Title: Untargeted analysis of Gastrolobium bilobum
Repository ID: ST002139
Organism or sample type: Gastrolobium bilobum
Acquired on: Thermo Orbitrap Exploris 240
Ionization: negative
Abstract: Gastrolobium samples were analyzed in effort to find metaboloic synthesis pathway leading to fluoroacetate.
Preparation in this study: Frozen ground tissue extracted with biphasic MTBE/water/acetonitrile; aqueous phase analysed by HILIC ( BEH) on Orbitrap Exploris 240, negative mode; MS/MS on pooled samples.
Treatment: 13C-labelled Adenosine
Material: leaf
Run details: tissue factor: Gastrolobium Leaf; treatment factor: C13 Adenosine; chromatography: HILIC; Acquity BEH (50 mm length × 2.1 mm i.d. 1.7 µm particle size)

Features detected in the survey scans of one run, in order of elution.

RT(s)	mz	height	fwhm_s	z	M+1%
94	326.830	7.0e4	7	-	-
94	479.141	6.5e4	1	-	-
94	335.086	1.7e5	1	-	-
94	207.919	8.3e4	5	-	-
94	340.078	7.7e4	1	-	-
94	418.020	7.4e4	1	-	-
94	271.106	6.3e5	1	1	7
94	339.838	5.1e5	7	-	-
94	245.984	1.8e5	7	-	-
94	317.112	1.7e5	2	-	-
94	333.107	1.7e5	2	-	-
94	308.067	1.5e5	1	-	-
94	385.099	1.3e5	1	-	-
94	332.086	1.1e5	2	-	-
94	174.865	6.2e4	6	-	-
94	159.869	5.5e4	3	-	-
94	306.080	5.5e4	1	-	-
94	171.947	5.0e4	1	-	-
95	231.937	2.7e5	2	-	-
95	161.009	1.2e5	1	-	-
95	315.096	1.2e5	2	-	-
95	350.097	3.4e5	2	-	-
95	325.075	1.2e5	2	-	-
95	305.067	6.7e4	1	-	-
95	323.078	3.3e5	2	-	-
95	258.916	2.5e5	8	-	-
95	118.993	2.4e5	18	-	-
95	229.000	8.8e4	4	-	-
95	68.996	1.6e5	2	-	-
95	182.897	1.1e5	8	-	-
95	150.042	1.8e5	1	-	-
95	296.981	1.2e5	3	-	-
95	362.970	3.4e5	15	-	-
95	138.860	1.6e5	10	-	-
95	275.077	1.5e5	1	-	-
95	226.801	8.6e4	7	-	-
95	163.897	5.1e4	3	-	-
96	389.182	1.7e5	1	1	25
96	147.066	1.3e5	2	-	-
96	280.046	1.1e5	1	-	-
